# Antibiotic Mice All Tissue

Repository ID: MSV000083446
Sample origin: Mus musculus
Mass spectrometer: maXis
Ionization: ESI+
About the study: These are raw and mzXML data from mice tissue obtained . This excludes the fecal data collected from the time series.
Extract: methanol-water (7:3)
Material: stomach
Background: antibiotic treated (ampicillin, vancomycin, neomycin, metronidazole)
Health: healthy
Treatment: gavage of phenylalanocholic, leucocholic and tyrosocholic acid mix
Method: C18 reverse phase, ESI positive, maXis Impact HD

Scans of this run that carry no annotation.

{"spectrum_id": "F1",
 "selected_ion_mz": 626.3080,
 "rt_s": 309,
 "ms2": [[623.0299, 100], [624.0399, 37], [541.0088, 22], [540.0050, 8], [538.2570, 7], [455.9803, 6], [476.9997, 6], [393.9745, 6], [478.0053, 5], [332.9635, 5], [559.0152, 5], [308.0950, 5], [622.0324, 5], [542.0140, 5], [558.0096, 5], [274.1339, 5], [256.1614, 5], [542.9949, 5], [272.9376, 4], [119.0525, 4], [234.9765, 4], [164.1136, 4], [314.9328, 4], [188.1462, 4], [475.9883, 4], [492.9287, 4], [540.9034, 4], [123.0609, 4]]}

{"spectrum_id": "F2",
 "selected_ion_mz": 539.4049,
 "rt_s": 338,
 "ms2": [[468.3463, 100], [184.0731, 91], [337.2548, 87], [132.1007, 58], [227.1420, 52], [319.2411, 34], [214.1385, 33], [338.2592, 31], [209.1313, 27], [199.1444, 24], [227.1780, 22], [125.0957, 20], [213.1666, 18], [320.2444, 18], [241.1991, 16], [469.3653, 15], [486.3716, 13], [87.1001, 12], [214.1673, 11], [211.1499, 10], [213.1227, 10], [123.1171, 10], [95.0899, 10], [295.2172, 10], [131.0821, 9], [105.0684, 9], [282.2172, 9], [309.2556, 9]]}

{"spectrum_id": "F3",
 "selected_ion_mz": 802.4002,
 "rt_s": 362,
 "ms2": [[556.3040, 100], [337.2746, 94], [152.0697, 49], [557.3066, 23], [437.1922, 22], [604.3286, 22], [220.0377, 19], [338.2793, 19], [586.3091, 19], [140.0711, 17], [188.0902, 14], [538.2928, 14], [122.0583, 11], [478.2890, 9], [766.3832, 8], [558.3162, 7], [539.2972, 7], [134.0600, 7], [350.1533, 6], [605.3335, 6], [119.0857, 6], [250.0472, 6], [294.0707, 6], [170.0820, 5], [568.3224, 5], [92.0521, 5], [141.0724, 5], [339.2841, 5]]}

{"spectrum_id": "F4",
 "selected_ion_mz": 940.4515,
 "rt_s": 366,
 "ms2": [[532.3040, 100], [313.2737, 35], [580.3213, 28], [152.0706, 23], [533.3090, 22], [562.3165, 21], [454.2929, 14], [314.2716, 10], [514.2900, 9], [940.4449, 9], [534.3075, 9], [455.2993, 7], [616.3448, 7], [598.3335, 7], [581.3264, 7], [778.4038, 7], [742.3735, 6], [206.1004, 6], [468.3092, 5], [760.3951, 5], [563.3176, 5], [122.0622, 5], [436.2782, 4], [140.0703, 4]]}

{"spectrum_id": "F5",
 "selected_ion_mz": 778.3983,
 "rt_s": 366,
 "ms2": [[313.2714, 100], [220.0376, 33], [314.2764, 32], [532.3013, 13], [268.0568, 9], [286.0688, 7], [562.3130, 5], [219.9873, 5], [152.0701, 5], [184.0757, 4], [350.1566, 4]]}

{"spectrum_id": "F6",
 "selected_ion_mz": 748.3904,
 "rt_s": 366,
 "ms2": [[502.2960, 100], [503.3105, 22], [170.0790, 21], [424.2904, 20], [152.0722, 17], [532.2976, 17], [184.0712, 16], [437.1983, 14], [188.0848, 14], [220.0328, 14], [206.0977, 12], [140.0701, 12], [350.1390, 10], [276.0639, 9], [136.0748, 8], [122.0625, 7], [105.1092, 7], [343.0919, 7], [443.3422, 7], [104.1077, 7], [153.0749, 7], [550.3213, 7], [96.0407, 6], [119.0848, 6], [120.0828, 6], [190.0973, 6], [172.0993, 6], [343.2144, 6]]}

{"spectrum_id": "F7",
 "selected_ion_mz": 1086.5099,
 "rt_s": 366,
 "ms2": [[516.3124, 100], [1086.5123, 33], [600.3436, 24], [438.3003, 19], [152.0695, 19], [582.3455, 18], [517.3015, 17], [564.3298, 16], [546.3220, 13], [294.0742, 12], [547.3334, 11], [518.3212, 10], [762.4153, 9], [138.0542, 9], [140.0701, 9], [342.0891, 8], [450.2935, 8], [439.2928, 8], [924.4471, 8], [104.1117, 8], [1068.4818, 7], [468.2056, 7], [609.2469, 7], [334.1663, 7], [324.0795, 7], [566.3195, 7], [601.3674, 6], [490.2893, 6]]}

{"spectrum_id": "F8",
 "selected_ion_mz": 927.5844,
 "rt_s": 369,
 "ms2": [[518.3255, 100], [519.3253, 26], [184.0721, 14], [104.1080, 11], [474.2646, 6], [520.3350, 4], [311.2609, 4]]}

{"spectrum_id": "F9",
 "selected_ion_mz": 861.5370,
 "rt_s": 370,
 "ms2": [[311.2579, 100], [452.2784, 90], [410.2683, 50], [434.2615, 21], [453.2798, 19], [312.2579, 17], [411.2688, 16], [238.2520, 12], [454.3335, 11], [256.2645, 10], [216.0662, 9], [391.2219, 8], [102.0528, 7], [104.1083, 7], [435.2647, 7], [392.2573, 7], [184.0752, 7], [120.0784, 6], [280.2644, 5]]}

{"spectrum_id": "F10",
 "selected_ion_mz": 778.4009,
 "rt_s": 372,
 "ms2": [[532.3032, 100], [313.2737, 99], [152.0713, 46], [533.3054, 31], [580.3266, 26], [514.2943, 21], [314.2764, 21], [562.3120, 17], [220.0365, 17], [350.1445, 11], [742.3779, 10], [188.0926, 10], [294.0743, 9], [140.0717, 8], [515.2996, 7], [454.2970, 7], [534.3102, 7], [563.3140, 7], [170.0811, 7], [778.4025, 7], [581.3292, 6], [122.0609, 5], [134.0605, 5]]}

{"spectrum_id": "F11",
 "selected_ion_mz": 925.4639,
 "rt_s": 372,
 "ms2": [[516.3087, 100], [517.3146, 31], [546.3210, 24], [152.0711, 22], [564.3320, 21], [438.2983, 16], [518.3206, 9], [547.3223, 8], [294.0741, 8], [565.3301, 7], [476.3125, 6], [600.3475, 6], [726.3844, 5], [582.3432, 4], [276.0595, 4], [439.3038, 4]]}

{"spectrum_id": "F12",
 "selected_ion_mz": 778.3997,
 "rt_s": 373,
 "ms2": [[532.3052, 100], [313.2736, 86], [533.3100, 31], [152.0706, 26], [314.2789, 21], [514.2934, 21], [220.0368, 15], [562.3157, 13], [580.3259, 9], [188.0912, 9], [140.0717, 7], [350.1469, 6], [515.2991, 6], [294.0752, 6], [454.2917, 6], [134.0602, 5], [170.0827, 5], [563.3228, 5], [534.3126, 5]]}

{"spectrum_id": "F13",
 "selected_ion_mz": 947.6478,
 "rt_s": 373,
 "ms2": [[494.3258, 100], [454.3301, 94], [452.3139, 66], [495.3276, 27], [455.3338, 22], [947.6467, 22], [104.1067, 19], [453.3173, 15], [945.6354, 14], [184.0736, 10], [496.3285, 5]]}

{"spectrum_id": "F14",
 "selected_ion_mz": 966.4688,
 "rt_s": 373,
 "ms2": [[558.3193, 100], [104.1071, 82], [516.3086, 65], [494.3271, 33], [559.3170, 28], [606.3403, 25], [152.0704, 24], [474.2958, 24], [339.2914, 21], [476.3157, 21], [480.3086, 19], [588.3421, 18], [452.3210, 17], [517.3140, 16], [518.3306, 13], [220.0407, 13], [589.3486, 12], [540.3051, 10], [457.2345, 10], [607.3434, 9], [475.3034, 9], [930.4405, 8], [495.3289, 7], [642.3536, 7], [453.3226, 7], [560.3240, 7], [340.2909, 7], [786.4019, 6]]}

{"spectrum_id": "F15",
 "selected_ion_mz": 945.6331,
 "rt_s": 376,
 "ms2": [[494.3254, 100], [452.3140, 97], [945.6341, 27], [495.3284, 26], [453.3190, 21], [104.1073, 18], [454.3288, 12], [184.0740, 10]]}

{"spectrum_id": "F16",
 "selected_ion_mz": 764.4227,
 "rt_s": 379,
 "ms2": [[516.3088, 100], [517.3105, 42], [152.0713, 36], [393.2622, 26], [276.0627, 19], [518.3220, 17], [546.3237, 16], [564.3339, 15], [438.2987, 13], [220.0379, 12], [188.0909, 10], [122.0600, 10], [350.1455, 7], [547.3214, 7], [140.0705, 6], [565.3318, 6], [153.0739, 6], [134.0600, 6], [170.0832, 6], [726.3875, 5], [294.0754, 4], [394.2627, 4]]}

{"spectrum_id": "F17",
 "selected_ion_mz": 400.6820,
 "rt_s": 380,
 "ms2": [[188.0924, 100], [228.9716, 49], [252.9781, 48], [308.0209, 47], [210.9689, 47], [258.0072, 40], [270.9908, 36], [240.0016, 35], [216.9776, 33], [221.9861, 28], [214.9597, 26], [355.0134, 26], [154.9423, 23], [316.9944, 21], [192.9483, 21], [97.0269, 20], [268.9640, 19], [306.0034, 18], [313.0009, 18], [220.0378, 16], [324.0128, 16], [352.0091, 16], [298.9669, 16], [177.0102, 15], [196.9506, 15], [221.9648, 15], [294.9959, 15], [229.9780, 14]]}

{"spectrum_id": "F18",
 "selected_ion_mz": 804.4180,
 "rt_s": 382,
 "ms2": [[339.2916, 100], [558.3240, 89], [152.0711, 36], [559.3256, 33], [340.2920, 21], [140.0734, 18], [540.3094, 18], [588.3290, 18], [220.0368, 15], [294.0771, 11], [188.0929, 10], [606.3425, 9], [560.3325, 9], [480.3144, 9], [804.4199, 7], [541.3298, 7], [350.1503, 7], [170.0821, 6], [589.3384, 6], [122.0605, 6], [184.0697, 6], [558.2476, 5], [153.0735, 5], [134.0578, 4], [368.1544, 4]]}

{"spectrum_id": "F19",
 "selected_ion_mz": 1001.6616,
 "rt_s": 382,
 "ms2": [[520.3428, 100], [184.0741, 77], [482.3273, 51], [521.3458, 39], [1001.6677, 19], [480.3480, 16], [483.3304, 12], [522.3486, 8], [104.1074, 6], [185.0778, 5], [481.3514, 5]]}

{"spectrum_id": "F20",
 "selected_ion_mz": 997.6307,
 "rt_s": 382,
 "ms2": [[520.3428, 100], [184.0741, 67], [521.3457, 25], [482.3254, 19], [480.3466, 10]]}

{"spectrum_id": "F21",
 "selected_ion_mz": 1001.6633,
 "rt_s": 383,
 "ms2": [[520.3427, 100], [184.0744, 75], [526.2987, 52], [482.3292, 48], [478.2933, 35], [480.3466, 27], [502.2973, 23], [481.3514, 18], [521.3494, 18], [483.3256, 15], [527.2893, 14], [1001.6556, 13], [522.3505, 12], [361.2746, 11], [185.0774, 11], [385.2724, 10], [479.2959, 9], [104.1040, 8], [337.2702, 8], [999.6804, 8], [504.2993, 6], [482.2836, 6], [120.0825, 6], [503.2921, 6], [508.2768, 5], [484.2903, 5], [460.2899, 5], [544.3398, 5]]}

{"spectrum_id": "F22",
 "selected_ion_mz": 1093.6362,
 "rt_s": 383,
 "ms2": [[616.3516, 100], [617.3500, 51], [480.3499, 37], [482.3246, 23], [580.3252, 21], [598.3435, 18], [532.3071, 16], [618.3522, 13], [478.3190, 11], [568.3336, 10], [184.0757, 10], [481.3514, 9], [520.3411, 8], [581.3306, 8], [483.3354, 7], [313.2780, 7], [521.3439, 6], [616.2738, 5], [524.2819, 5], [480.2672, 4], [104.1076, 4]]}

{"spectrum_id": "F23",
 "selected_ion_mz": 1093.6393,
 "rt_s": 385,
 "ms2": [[520.3416, 100], [478.3280, 54], [521.3450, 31], [184.0754, 25], [479.3328, 17], [104.1050, 10], [480.3534, 9], [522.3477, 7], [482.3267, 6], [616.3654, 6], [521.3059, 4], [522.2805, 4], [520.2617, 4]]}

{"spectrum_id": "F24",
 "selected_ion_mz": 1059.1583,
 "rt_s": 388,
 "ms2": [[520.3478, 100], [544.3450, 96], [542.3290, 45], [521.3477, 18], [104.1074, 17], [545.3535, 9], [543.3263, 9], [568.3472, 9], [623.4551, 7], [647.4419, 7], [542.2621, 6], [569.3487, 5]]}

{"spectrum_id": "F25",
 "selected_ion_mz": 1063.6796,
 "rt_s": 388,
 "ms2": [[520.3442, 100], [544.3466, 93], [1063.6868, 39], [521.3462, 30], [545.3482, 27], [542.3251, 26], [104.1079, 18], [184.0744, 12], [546.3514, 8], [543.3302, 6], [522.3535, 5], [534.3646, 5], [1061.6699, 5], [647.4397, 5], [544.2590, 4]]}

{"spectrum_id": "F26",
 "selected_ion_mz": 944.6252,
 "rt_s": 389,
 "ms2": [[520.3434, 100], [521.3482, 31], [184.0742, 15], [104.1100, 10], [313.2744, 6], [522.3538, 5]]}

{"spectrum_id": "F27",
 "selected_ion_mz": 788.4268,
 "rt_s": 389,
 "ms2": [[542.3279, 100], [152.0716, 29], [543.3310, 23], [276.0642, 20], [184.0753, 17], [572.3376, 14], [464.3106, 12], [122.0617, 12], [220.0379, 12], [294.0750, 9], [350.1454, 9], [590.3586, 7], [544.3356, 7], [140.0703, 6], [188.0945, 6], [104.1076, 5], [134.0597, 5], [306.0775, 4], [520.3405, 4], [752.3972, 4]]}

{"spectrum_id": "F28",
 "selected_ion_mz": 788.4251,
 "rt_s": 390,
 "ms2": [[542.3276, 100], [543.3323, 28], [220.0337, 22], [276.0671, 19], [184.0735, 18], [122.0586, 11], [152.0700, 10], [464.3153, 9], [572.3475, 9], [188.0930, 8], [140.0706, 6], [590.3433, 5], [170.0839, 5], [134.0618, 5], [573.3458, 5], [294.0636, 5]]}

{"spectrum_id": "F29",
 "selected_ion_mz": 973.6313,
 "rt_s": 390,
 "ms2": [[520.3425, 100], [468.3449, 25], [521.3539, 15], [104.1110, 13], [184.0720, 10], [502.3353, 8], [313.2704, 7], [469.3520, 6], [478.2893, 6], [542.3133, 6], [314.2818, 5], [522.3519, 5], [101.0701, 5], [102.0581, 5], [263.1233, 4], [105.1115, 4], [520.2161, 4], [479.3228, 4], [522.2972, 4]]}

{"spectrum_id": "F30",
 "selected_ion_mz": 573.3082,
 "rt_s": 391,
 "ms2": [[313.2762, 100], [184.0747, 54], [314.2781, 24], [155.0114, 20], [98.9847, 10], [185.0787, 7], [239.2369, 6], [261.0409, 5], [387.2904, 4]]}

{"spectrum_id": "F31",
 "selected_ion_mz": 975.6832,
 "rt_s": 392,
 "ms2": [[468.3488, 100], [508.3422, 52], [466.3353, 24], [104.1071, 20], [469.3504, 17], [509.3460, 16], [467.3360, 14], [520.3431, 9], [184.0771, 8], [510.3444, 7], [973.6562, 7], [975.6761, 7], [462.3032, 6]]}

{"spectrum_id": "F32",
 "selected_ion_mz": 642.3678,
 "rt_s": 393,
 "ms2": [[339.2919, 100], [188.0932, 55], [340.2957, 26], [152.0715, 20], [558.3259, 15], [140.0715, 12], [294.0758, 11], [122.0605, 11], [206.1061, 10], [540.3146, 10], [220.0382, 10], [170.0843, 7], [559.3276, 6], [189.0971, 5], [134.0622, 4]]}

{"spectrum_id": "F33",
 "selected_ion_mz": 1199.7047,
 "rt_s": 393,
 "ms2": [[600.3559, 100], [601.3599, 27], [564.3317, 18], [516.3150, 18], [582.3459, 13], [517.3149, 7], [546.3220, 6], [565.3481, 5], [583.3501, 5], [602.3645, 4]]}

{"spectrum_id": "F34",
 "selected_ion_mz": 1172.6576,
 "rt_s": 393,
 "ms2": [[600.3559, 100], [564.3347, 30], [582.3538, 25], [496.3460, 22], [516.3192, 20], [184.0752, 20], [601.3553, 14], [602.3597, 14], [466.3337, 12], [497.3494, 11], [120.0833, 9], [360.1081, 8], [152.0760, 8], [438.2900, 8], [517.3120, 7], [565.3327, 7], [206.1004, 7], [339.2834, 7], [546.3273, 7], [136.0783, 6], [583.3528, 6], [313.2778, 6], [340.3003, 6], [142.0292, 6], [498.3511, 5], [185.0865, 5], [518.3173, 5], [203.1264, 5]]}

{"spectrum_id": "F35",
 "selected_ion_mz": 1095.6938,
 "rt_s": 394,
 "ms2": [[496.3458, 100], [184.0754, 31], [497.3492, 25], [642.3697, 8], [498.3526, 5]]}

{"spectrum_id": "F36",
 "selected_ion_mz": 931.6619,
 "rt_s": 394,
 "ms2": [[466.3347, 100], [476.2786, 41], [478.3379, 24], [467.3455, 20], [184.0763, 16], [496.3549, 13], [313.2845, 9], [454.2980, 8], [477.2982, 8], [104.1054, 7], [478.3045, 6], [314.2804, 5], [480.3465, 5], [454.2534, 5], [478.2715, 4]]}

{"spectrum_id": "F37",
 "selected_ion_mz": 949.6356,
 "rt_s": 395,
 "ms2": [[496.3452, 100], [184.0748, 68], [497.3480, 24], [454.2975, 5], [498.3519, 4]]}

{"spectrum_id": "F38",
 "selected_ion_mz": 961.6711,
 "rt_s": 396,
 "ms2": [[454.2984, 100], [313.2780, 60], [184.0761, 49], [496.3445, 38], [466.3355, 37], [436.2883, 30], [455.3028, 29], [506.3614, 26], [508.3414, 16], [314.2806, 14], [504.3176, 10], [961.6677, 9], [497.3515, 8], [507.3686, 8], [467.3397, 7], [393.2428, 7], [509.3529, 6], [104.1095, 5], [468.3497, 5], [282.2848, 5], [216.0675, 4], [456.3068, 4], [505.3257, 4]]}

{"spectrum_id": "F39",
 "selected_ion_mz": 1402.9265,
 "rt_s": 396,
 "ms2": [[496.3473, 100], [497.3483, 33], [949.6380, 22], [454.2973, 17], [907.5864, 9], [950.6426, 7], [951.6450, 5], [498.3651, 4]]}

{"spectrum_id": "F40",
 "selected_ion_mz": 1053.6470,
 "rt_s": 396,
 "ms2": [[454.2992, 100], [600.3605, 53], [516.3149, 51], [313.2753, 49], [436.2885, 25], [455.2991, 24], [564.3385, 19], [582.3453, 17], [517.3184, 15], [314.2812, 14], [601.3635, 13], [188.0934, 8], [583.3607, 7], [602.3620, 6], [565.3422, 6], [152.0723, 5], [546.3203, 5], [438.3003, 5], [206.1049, 5], [456.3054, 4], [184.0764, 4]]}

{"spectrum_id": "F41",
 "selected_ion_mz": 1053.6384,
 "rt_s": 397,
 "ms2": [[454.2962, 100], [600.3578, 77], [516.3127, 45], [455.3012, 28], [313.2755, 26], [582.3461, 24], [436.2859, 22], [601.3660, 22], [564.3369, 18], [517.3179, 14], [546.3287, 10], [583.3447, 6], [456.3014, 6], [393.2421, 6], [438.3056, 6], [314.2810, 5], [437.2852, 4], [152.0737, 4], [602.3636, 4]]}

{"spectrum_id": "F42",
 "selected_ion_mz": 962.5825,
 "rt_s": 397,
 "ms2": [[454.2969, 100], [313.2772, 64], [436.2858, 27], [455.3041, 23], [314.2819, 19], [508.3461, 17], [496.3363, 11], [466.3363, 10], [184.0747, 8], [216.0645, 8], [437.2893, 7], [393.2466, 6], [282.2821, 6], [506.3571, 6], [467.3478, 5], [456.3051, 5], [505.3490, 5], [455.2505, 4]]}

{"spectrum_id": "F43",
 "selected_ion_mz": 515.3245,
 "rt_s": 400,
 "ms2": [[459.2560, 100], [104.1087, 94], [478.3413, 14], [313.2797, 11], [460.2635, 6], [146.9837, 6], [515.3279, 5], [105.1139, 4]]}

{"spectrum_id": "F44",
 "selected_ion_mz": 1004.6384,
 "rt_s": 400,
 "ms2": [[496.3481, 100], [518.3329, 42], [497.3518, 26], [104.1086, 21], [184.0754, 15], [991.6866, 11], [519.3345, 10], [498.3581, 8], [459.2537, 7], [478.3417, 5], [992.7072, 4]]}

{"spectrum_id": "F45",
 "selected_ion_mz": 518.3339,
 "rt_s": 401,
 "ms2": [[459.2599, 100], [104.1094, 69], [146.9863, 42], [184.0753, 36], [313.2788, 35], [460.2612, 26], [105.1119, 14], [314.2920, 8], [125.0039, 7], [461.2589, 7], [181.0292, 7], [415.2320, 6], [216.9814, 5], [198.9706, 5], [86.0973, 4], [478.3400, 4]]}

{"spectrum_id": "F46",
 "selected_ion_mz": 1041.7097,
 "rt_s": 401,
 "ms2": [[496.3501, 100], [546.3666, 94], [547.3685, 37], [104.1110, 33], [1041.7059, 29], [497.3621, 24], [184.0775, 15], [548.3702, 9], [528.3560, 6], [478.3375, 5], [599.4505, 5], [546.2884, 5], [498.3560, 4]]}

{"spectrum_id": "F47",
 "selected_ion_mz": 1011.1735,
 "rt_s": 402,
 "ms2": [[518.3354, 100], [496.3524, 73], [104.1092, 59], [1011.1697, 35], [519.3424, 28], [497.3439, 16], [518.2670, 14], [520.3499, 12], [510.3703, 11], [991.6928, 8], [105.1130, 7], [86.0985, 7], [104.0846, 7], [498.3466, 6]]}

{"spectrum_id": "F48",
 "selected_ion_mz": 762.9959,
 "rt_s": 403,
 "ms2": [[104.1103, 100], [184.0757, 21], [496.3451, 16], [763.0043, 10], [105.1122, 9], [497.3485, 7], [519.3519, 6], [515.3346, 5], [510.3540, 4]]}

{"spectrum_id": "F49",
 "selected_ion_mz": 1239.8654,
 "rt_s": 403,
 "ms2": [[496.3499, 100], [991.6979, 31], [497.3509, 26], [992.6924, 14], [498.3549, 9], [522.3735, 7]]}

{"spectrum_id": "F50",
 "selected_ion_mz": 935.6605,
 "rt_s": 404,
 "ms2": [[496.3471, 100], [497.3498, 26], [184.0769, 10], [498.3547, 6], [104.1073, 5], [478.3344, 4]]}

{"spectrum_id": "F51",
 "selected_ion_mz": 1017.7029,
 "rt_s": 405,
 "ms2": [[496.3488, 100], [522.3631, 81], [184.0758, 76], [1017.7051, 33], [497.3506, 24], [523.3641, 24], [104.1085, 9], [185.0799, 6]]}
